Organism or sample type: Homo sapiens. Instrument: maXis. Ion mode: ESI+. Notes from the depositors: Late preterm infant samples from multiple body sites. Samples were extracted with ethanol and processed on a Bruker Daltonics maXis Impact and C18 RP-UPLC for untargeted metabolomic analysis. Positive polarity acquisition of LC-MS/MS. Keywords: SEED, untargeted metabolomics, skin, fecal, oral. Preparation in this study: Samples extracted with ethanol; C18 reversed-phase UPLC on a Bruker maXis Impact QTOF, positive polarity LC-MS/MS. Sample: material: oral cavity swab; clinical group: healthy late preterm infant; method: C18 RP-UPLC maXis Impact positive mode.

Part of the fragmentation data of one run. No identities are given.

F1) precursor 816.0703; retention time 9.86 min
    117.093(25)
    157.106(23)
    157.121(19)
    175.134(37)
    389.256(30)
    447.298(57)
    505.341(48)
    506.342(16)
    563.381(32)
    621.421(43)
    622.424(15)
    679.464(33)
    680.472(18)
    737.504(31)
    795.549(25)
    796.550(17)
    814.560(124)
    816.069(999)

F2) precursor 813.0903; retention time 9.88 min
    99.081(346)
    117.092(549)
    157.106(266)
    157.123(401)
    175.133(657)
    186.125(471)
    215.146(287)
    233.178(544)
    389.254(520)
    447.296(999)
    505.338(764)
    563.380(619)
    564.378(297)
    621.421(537)
    679.465(551)
    680.460(326)
    737.507(571)
    795.546(331)

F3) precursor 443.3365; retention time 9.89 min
    105.034(37)
    179.068(80)
    259.033(39)
    315.099(64)
    333.111(47)
    389.175(70)
    441.317(52)
    443.337(999)

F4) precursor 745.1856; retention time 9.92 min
    99.081(46)
    117.093(87)
    175.133(123)
    186.126(43)
    233.178(55)
    337.101(77)
    380.249(103)
    409.780(58)
    447.288(88)
    467.318(55)
    496.333(92)
    505.336(68)
    525.358(78)
    612.418(46)
    641.947(51)
    679.465(51)
    737.511(88)
    745.187(999)

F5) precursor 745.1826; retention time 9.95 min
    175.133(46)
    337.109(51)
    380.247(41)
    389.253(61)
    409.271(84)
    438.292(101)
    447.304(45)
    467.316(76)
    467.818(50)
    496.339(67)
    496.828(44)
    505.340(56)
    525.353(57)
    563.375(50)
    583.399(44)
    679.470(39)
    737.513(53)
    745.188(999)

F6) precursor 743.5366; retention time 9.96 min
    117.093(483)
    175.133(430)
    337.106(537)
    380.250(385)
    380.750(394)
    389.253(567)
    409.267(635)
    409.773(704)
    438.293(903)
    447.295(999)
    467.308(796)
    496.337(638)
    525.359(766)
    554.381(597)
    563.376(411)
    621.434(471)
    679.467(456)
    737.508(671)

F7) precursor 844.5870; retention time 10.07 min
    117.090(32)
    157.105(27)
    157.125(22)
    175.134(36)
    186.127(34)
    215.147(24)
    233.177(25)
    389.252(45)
    447.295(61)
    505.337(59)
    563.375(54)
    621.427(49)
    622.428(23)
    679.462(60)
    737.510(29)
    795.551(38)
    796.558(20)
    844.588(999)

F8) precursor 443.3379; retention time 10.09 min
    179.069(47)
    259.041(63)
    315.094(34)
    333.107(79)
    343.164(34)
    389.171(56)
    441.325(36)
    443.338(999)

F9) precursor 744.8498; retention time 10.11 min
    117.092(73)
    157.124(58)
    175.134(78)
    380.249(86)
    409.271(86)
    438.293(138)
    438.798(72)
    447.299(92)
    467.312(74)
    467.813(55)
    496.335(109)
    496.832(56)
    505.345(68)
    525.352(56)
    679.460(54)
    737.506(66)
    738.515(60)
    744.850(999)

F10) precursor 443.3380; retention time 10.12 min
    179.068(63)
    259.036(33)
    315.097(54)
    333.111(65)
    371.169(33)
    389.172(84)
    441.320(45)
    443.337(999)

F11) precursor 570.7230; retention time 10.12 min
    174.073(55)
    186.125(43)
    203.094(48)
    204.089(58)
    209.034(91)
    232.116(45)
    233.113(55)
    249.063(93)
    337.105(104)
    365.148(74)
    481.226(50)
    489.999(43)
    568.581(43)
    570.721(999)

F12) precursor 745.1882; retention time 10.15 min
    99.081(42)
    117.092(74)
    186.126(48)
    409.270(59)
    438.291(86)
    438.789(40)
    447.294(44)
    467.314(91)
    467.815(37)
    496.331(74)
    496.837(33)
    505.336(48)
    525.353(56)
    554.375(58)
    563.374(47)
    621.422(57)
    737.502(58)
    745.184(999)

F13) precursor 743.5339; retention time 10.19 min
    117.092(838)
    157.106(558)
    186.124(999)
    380.250(613)
    409.273(710)
    438.292(517)
    447.294(906)
    467.315(797)
    467.812(956)
    496.333(799)
    505.335(603)
    525.357(601)
    525.852(530)
    554.384(553)
    563.380(846)
    621.419(549)
    679.464(819)
    737.512(851)

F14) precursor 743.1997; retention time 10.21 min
    117.091(618)
    175.136(616)
    186.123(487)
    233.178(517)
    371.244(528)
    409.269(676)
    438.288(999)
    447.297(888)
    467.311(468)
    496.332(840)
    505.339(580)
    525.350(556)
    525.852(551)
    554.379(644)
    563.380(547)
    621.418(522)
    679.460(776)
    737.515(702)

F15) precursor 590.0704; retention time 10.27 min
    117.092(23)
    174.075(61)
    175.072(24)
    203.093(31)
    204.095(34)
    209.036(20)
    232.112(37)
    249.063(23)
    290.157(22)
    307.107(27)
    351.231(20)
    365.147(38)
    380.249(22)
    389.251(28)
    447.295(50)
    505.339(33)
    563.376(29)
    590.070(999)

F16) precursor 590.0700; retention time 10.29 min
    115.076(31)
    155.080(33)
    174.074(75)
    175.073(29)
    203.093(57)
    204.091(30)
    209.034(35)
    232.119(30)
    247.050(47)
    249.065(45)
    261.136(31)
    331.211(30)
    389.256(64)
    447.296(66)
    505.338(43)
    539.280(30)
    563.380(47)
    590.069(999)

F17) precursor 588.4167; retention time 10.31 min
    117.091(579)
    174.073(563)
    203.095(497)
    232.114(390)
    249.066(275)
    331.207(277)
    337.114(245)
    380.252(202)
    389.254(336)
    409.775(207)
    447.291(459)
    496.339(247)
    505.335(307)
    539.269(225)
    558.022(999)
    559.026(279)
    563.377(459)
    586.049(559)

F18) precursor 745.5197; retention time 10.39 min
    117.092(96)
    175.135(73)
    233.177(58)
    380.246(89)
    389.249(66)
    409.272(80)
    409.773(65)
    438.290(156)
    447.293(96)
    467.316(169)
    496.334(85)
    496.831(59)
    505.340(65)
    525.351(104)
    621.425(66)
    679.458(96)
    737.508(141)
    745.520(999)

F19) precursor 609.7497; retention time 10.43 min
    117.088(30)
    174.074(26)
    175.136(30)
    203.094(54)
    249.064(35)
    371.244(27)
    380.247(28)
    389.252(59)
    438.293(33)
    438.790(28)
    447.295(47)
    448.300(24)
    505.335(68)
    525.357(24)
    539.274(24)
    554.373(35)
    563.387(33)
    609.752(999)

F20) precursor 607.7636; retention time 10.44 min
    117.091(543)
    155.079(596)
    174.075(350)
    186.125(343)
    203.093(373)
    232.118(606)
    313.199(363)
    389.257(862)
    409.771(336)
    429.287(340)
    438.295(360)
    438.800(390)
    445.286(503)
    447.298(999)
    496.331(353)
    505.337(833)
    563.375(673)
    564.386(536)

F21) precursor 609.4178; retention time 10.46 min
    117.091(25)
    155.082(26)
    174.074(57)
    175.071(26)
    175.133(27)
    203.094(38)
    232.120(25)
    313.206(26)
    380.244(31)
    389.251(37)
    390.257(23)
    409.272(27)
    438.289(37)
    447.298(62)
    467.310(51)
    505.339(56)
    563.385(39)
    609.418(999)

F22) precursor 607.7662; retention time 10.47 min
    117.090(404)
    174.075(309)
    175.135(406)
    203.092(492)
    232.115(340)
    261.136(240)
    331.210(208)
    365.146(211)
    371.247(292)
    389.252(411)
    409.270(391)
    445.278(279)
    447.298(999)
    467.819(318)
    496.833(312)
    505.339(606)
    563.372(526)
    564.385(279)

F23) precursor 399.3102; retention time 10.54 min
    115.964(106)
    135.971(23)
    379.314(27)
    393.971(22)
    399.310(999)

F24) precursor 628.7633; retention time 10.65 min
    115.076(45)
    117.089(57)
    174.073(41)
    232.116(39)
    247.050(34)
    313.202(32)
    380.245(37)
    389.258(52)
    409.270(49)
    438.299(49)
    447.296(79)
    467.311(43)
    496.330(44)
    505.337(70)
    525.354(37)
    563.375(55)
    621.428(80)
    628.766(999)

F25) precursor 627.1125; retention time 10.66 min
    117.092(78)
    174.073(84)
    175.131(86)
    203.091(67)
    232.115(58)
    261.136(76)
    380.250(63)
    389.254(85)
    438.292(75)
    438.790(58)
    447.298(97)
    505.340(79)
    542.011(69)
    560.023(70)
    563.377(98)
    623.032(140)
    624.036(999)
    625.038(155)

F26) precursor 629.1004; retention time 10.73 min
    117.091(34)
    175.132(30)
    186.126(30)
    232.115(50)
    313.199(38)
    380.245(39)
    389.253(82)
    409.266(50)
    438.291(44)
    438.790(31)
    447.295(93)
    467.314(32)
    496.335(39)
    505.338(61)
    525.355(33)
    563.380(62)
    621.423(75)
    629.099(999)

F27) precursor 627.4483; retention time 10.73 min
    117.093(191)
    174.073(172)
    203.093(130)
    232.117(121)
    331.208(103)
    380.244(124)
    389.256(199)
    409.271(141)
    409.771(114)
    438.289(251)
    447.292(220)
    467.315(164)
    496.329(133)
    505.339(222)
    563.377(256)
    621.418(260)
    624.037(999)
    625.038(150)

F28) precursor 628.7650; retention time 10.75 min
    117.091(45)
    155.080(38)
    175.135(49)
    203.096(39)
    233.176(32)
    249.063(37)
    261.138(33)
    313.202(35)
    380.250(40)
    389.254(67)
    438.295(53)
    438.793(37)
    447.295(98)
    467.312(36)
    505.338(73)
    563.376(83)
    621.421(75)
    628.765(999)

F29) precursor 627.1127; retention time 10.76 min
    117.091(153)
    203.094(114)
    351.225(92)
    380.248(150)
    389.252(157)
    409.270(173)
    409.770(85)
    438.288(101)
    447.295(226)
    467.312(95)
    467.809(86)
    505.336(230)
    542.008(112)
    554.382(102)
    563.376(139)
    621.423(209)
    624.034(999)
    625.041(142)

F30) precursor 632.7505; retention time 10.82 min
    174.074(80)
    175.131(70)
    203.095(96)
    204.095(54)
    247.049(52)
    249.065(59)
    307.107(61)
    365.146(66)
    423.192(74)
    447.295(59)
    505.335(71)
    563.388(59)
    621.420(77)
    628.762(68)
    629.098(650)
    629.432(999)
    629.767(619)
    630.094(148)

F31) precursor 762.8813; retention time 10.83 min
    117.091(736)
    155.083(368)
    351.227(375)
    371.245(349)
    389.254(558)
    409.273(699)
    438.291(574)
    438.789(483)
    447.292(724)
    467.309(999)
    496.338(530)
    505.337(509)
    554.380(345)
    563.381(465)
    583.402(650)
    621.428(365)
    679.456(372)
    737.514(636)

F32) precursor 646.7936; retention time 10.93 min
    117.091(338)
    157.123(189)
    175.132(208)
    232.116(260)
    331.211(224)
    337.109(999)
    371.243(197)
    380.246(330)
    389.257(474)
    409.267(361)
    438.288(340)
    447.296(577)
    467.312(347)
    496.332(173)
    505.333(413)
    563.378(288)
    621.421(478)
    622.430(175)

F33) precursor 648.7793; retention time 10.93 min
    117.092(108)
    175.134(57)
    233.176(56)
    313.199(81)
    337.107(740)
    338.109(69)
    380.249(69)
    389.252(137)
    390.257(56)
    409.270(102)
    438.293(133)
    447.297(123)
    467.316(75)
    496.332(114)
    505.337(126)
    563.380(100)
    621.420(121)
    648.781(999)

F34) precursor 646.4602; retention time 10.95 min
    117.092(760)
    157.103(311)
    175.134(528)
    233.175(385)
    313.201(316)
    337.108(999)
    380.251(420)
    389.251(843)
    409.769(313)
    438.290(576)
    447.293(880)
    467.308(604)
    496.332(462)
    505.341(440)
    525.355(396)
    563.379(717)
    621.424(819)
    622.422(390)

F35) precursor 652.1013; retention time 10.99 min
    174.073(72)
    203.095(97)
    232.117(65)
    249.061(63)
    307.105(51)
    337.104(709)
    338.109(165)
    365.149(48)
    447.292(59)
    505.334(45)
    563.375(58)
    621.415(50)
    648.110(52)
    648.446(999)
    648.780(976)
    649.115(750)
    649.445(145)
    649.789(96)

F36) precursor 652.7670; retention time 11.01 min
    174.073(62)
    175.070(40)
    203.093(53)
    209.033(51)
    232.115(77)
    249.065(68)
    251.059(40)
    307.108(52)
    337.107(999)
    338.108(188)
    365.145(61)
    423.196(59)
    505.333(42)
    563.373(57)
    621.427(56)
    649.115(188)
    649.446(160)
    649.785(72)

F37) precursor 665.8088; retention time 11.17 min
    117.091(749)
    157.105(497)
    175.134(654)
    186.125(423)
    313.200(384)
    342.226(332)
    380.248(481)
    380.751(341)
    389.252(596)
    409.271(685)
    438.293(683)
    447.294(999)
    467.310(834)
    496.332(419)
    505.338(716)
    554.373(359)
    563.375(638)
    621.425(898)

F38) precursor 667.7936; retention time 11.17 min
    117.091(43)
    157.106(38)
    313.200(37)
    351.227(41)
    371.244(38)
    389.253(65)
    409.272(57)
    409.770(47)
    438.288(62)
    447.294(90)
    467.312(85)
    496.335(47)
    505.337(73)
    525.352(44)
    563.376(56)
    621.421(80)
    622.427(40)
    667.794(999)

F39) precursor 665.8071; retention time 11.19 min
    117.091(540)
    175.134(578)
    186.127(359)
    371.242(388)
    380.250(467)
    380.753(370)
    389.251(939)
    390.258(342)
    409.271(766)
    438.293(834)
    438.792(397)
    447.295(999)
    467.311(723)
    496.335(549)
    505.336(827)
    563.380(825)
    564.379(346)
    621.427(535)

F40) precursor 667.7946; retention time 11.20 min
    117.091(46)
    157.107(44)
    175.133(51)
    186.124(40)
    331.211(48)
    380.249(56)
    389.251(68)
    409.271(116)
    438.287(72)
    438.793(37)
    447.296(136)
    467.311(59)
    496.332(50)
    505.338(90)
    525.358(38)
    563.377(73)
    621.414(73)
    667.794(999)

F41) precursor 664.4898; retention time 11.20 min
    99.080(363)
    117.091(392)
    175.133(524)
    186.124(377)
    233.177(423)
    380.245(513)
    389.255(793)
    409.270(659)
    409.772(351)
    438.291(868)
    438.793(380)
    447.293(999)
    467.313(421)
    496.836(405)
    505.337(804)
    525.352(362)
    563.377(646)
    621.422(709)

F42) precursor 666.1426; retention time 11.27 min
    117.091(511)
    157.105(304)
    175.133(259)
    186.126(226)
    233.175(254)
    313.201(232)
    331.210(243)
    380.249(465)
    389.253(521)
    409.270(485)
    438.289(573)
    438.791(250)
    447.295(999)
    467.310(452)
    496.332(347)
    505.338(687)
    563.382(490)
    621.421(544)

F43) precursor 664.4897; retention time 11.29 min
    117.091(571)
    175.134(408)
    186.124(376)
    233.177(328)
    313.200(323)
    331.208(290)
    371.245(298)
    380.250(480)
    389.253(750)
    409.271(428)
    438.290(999)
    438.792(352)
    447.294(895)
    467.310(546)
    496.333(424)
    505.337(706)
    563.380(542)
    621.420(814)

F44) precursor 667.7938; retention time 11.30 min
    117.091(58)
    186.125(44)
    313.200(38)
    331.211(40)
    351.223(36)
    380.250(61)
    389.252(68)
    409.270(87)
    409.774(41)
    438.292(76)
    447.294(92)
    467.311(63)
    467.815(36)
    496.334(53)
    505.338(60)
    563.382(74)
    621.424(57)
    667.793(999)

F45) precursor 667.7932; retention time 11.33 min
    117.091(53)
    157.103(35)
    175.134(52)
    186.125(36)
    380.248(66)
    389.252(94)
    409.272(82)
    438.288(56)
    438.795(37)
    447.296(109)
    467.310(75)
    467.808(35)
    496.333(49)
    505.337(68)
    525.354(38)
    563.379(79)
    621.419(76)
    667.793(999)

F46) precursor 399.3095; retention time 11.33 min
    115.967(54)
    117.959(38)
    147.117(38)
    149.987(25)
    191.144(29)
    248.069(42)
    264.103(66)
    278.083(23)
    345.172(26)
    352.682(107)
    353.680(32)
    399.310(999)

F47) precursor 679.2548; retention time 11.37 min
    175.135(26)
    337.105(496)
    338.110(130)
    339.115(29)
    365.138(999)
    366.141(221)
    367.141(40)
    467.304(20)
    676.795(52)
    677.133(27)
    677.476(18)

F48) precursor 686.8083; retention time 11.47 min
    117.090(81)
    175.135(53)
    331.211(54)
    380.249(50)
    389.256(76)
    409.268(100)
    409.769(49)
    438.296(93)
    447.294(111)
    467.314(74)
    467.815(58)
    496.331(62)
    505.336(117)
    525.352(51)
    563.381(108)
    621.421(111)
    679.464(106)
    686.806(999)

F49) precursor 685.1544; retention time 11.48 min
    117.090(757)
    157.122(360)
    233.178(531)
    380.246(999)
    389.252(715)
    409.272(717)
    409.769(348)
    438.294(859)
    438.793(343)
    447.295(857)
    467.313(740)
    496.328(536)
    505.338(668)
    525.354(445)
    563.376(495)
    621.421(640)
    622.429(306)
    679.466(640)

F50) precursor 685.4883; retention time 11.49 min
    117.091(618)
    175.134(446)
    186.124(325)
    351.229(283)
    380.252(479)
    389.254(701)
    409.270(594)
    409.771(362)
    438.293(614)
    447.293(815)
    467.315(600)
    467.816(434)
    505.335(706)
    525.351(376)
    563.378(590)
    621.421(650)
    679.461(999)
    680.459(314)

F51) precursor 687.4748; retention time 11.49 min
    117.093(73)
    186.126(73)
    313.200(69)
    371.245(76)
    380.249(83)
    389.253(90)
    409.271(129)
    438.294(127)
    447.297(122)
    467.311(124)
    496.332(100)
    505.333(116)
    563.375(78)
    621.421(98)
    622.425(66)
    679.467(120)
    680.462(59)
    687.477(999)

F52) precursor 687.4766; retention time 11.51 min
    117.091(126)
    186.125(75)
    389.253(110)
    409.272(138)
    438.294(87)
    438.792(68)
    447.295(118)
    467.315(115)
    467.813(97)
    496.332(109)
    496.837(66)
    505.342(116)
    525.350(86)
    563.380(120)
    621.420(108)
    679.464(141)
    680.469(72)
    687.475(999)

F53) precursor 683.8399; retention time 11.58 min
    117.091(396)
    175.134(569)
    233.176(322)
    313.198(348)
    365.139(399)
    366.142(322)
    380.247(412)
    389.252(749)
    409.268(677)
    438.289(793)
    447.295(999)
    467.311(656)
    496.327(359)
    505.339(552)
    525.353(390)
    563.378(582)
    621.419(626)
    679.463(640)

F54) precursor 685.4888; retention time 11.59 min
    117.091(456)
    175.134(464)
    186.125(372)
    331.214(394)
    380.246(363)
    389.253(715)
    409.269(542)
    409.775(357)
    438.291(404)
    447.297(999)
    467.314(651)
    496.332(417)
    496.834(390)
    505.336(669)
    554.375(333)
    563.379(482)
    621.424(642)
    679.463(781)

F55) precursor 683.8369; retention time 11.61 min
    117.091(689)
    175.134(566)
    365.137(442)
    366.141(414)
    380.249(564)
    389.251(645)
    409.269(730)
    438.290(999)
    438.795(482)
    447.292(853)
    467.312(701)
    467.814(400)
    496.332(592)
    505.337(678)
    525.353(658)
    563.377(578)
    621.425(542)
    679.462(776)

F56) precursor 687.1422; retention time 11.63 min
    117.090(58)
    175.136(50)
    186.125(36)
    313.200(36)
    380.250(57)
    389.255(62)
    409.271(78)
    438.285(57)
    447.293(69)
    467.314(66)
    496.330(44)
    496.833(39)
    505.336(58)
    525.353(49)
    563.380(54)
    621.419(40)
    679.465(83)
    687.141(999)

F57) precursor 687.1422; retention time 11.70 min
    117.090(41)
    186.126(30)
    331.207(34)
    380.250(29)
    389.253(60)
    409.268(55)
    438.292(84)
    447.298(71)
    467.314(54)
    496.333(59)
    505.334(73)
    525.356(37)
    563.376(69)
    564.388(31)
    621.428(52)
    679.460(58)
    680.462(29)
    687.141(999)

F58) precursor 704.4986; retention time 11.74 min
    117.091(62)
    149.045(40)
    157.121(69)
    365.137(999)
    366.143(110)
    379.747(46)
    380.243(74)
    389.255(43)
    409.271(70)
    438.289(62)
    447.295(56)
    467.315(57)
    496.328(61)
    505.335(112)
    525.355(45)
    555.381(40)
    563.379(69)
    621.422(62)

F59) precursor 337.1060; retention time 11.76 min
    115.962(65)
    189.006(37)
    335.183(200)
    337.108(999)

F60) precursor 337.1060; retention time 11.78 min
    115.966(56)
    116.975(38)
    335.187(153)
    337.107(999)
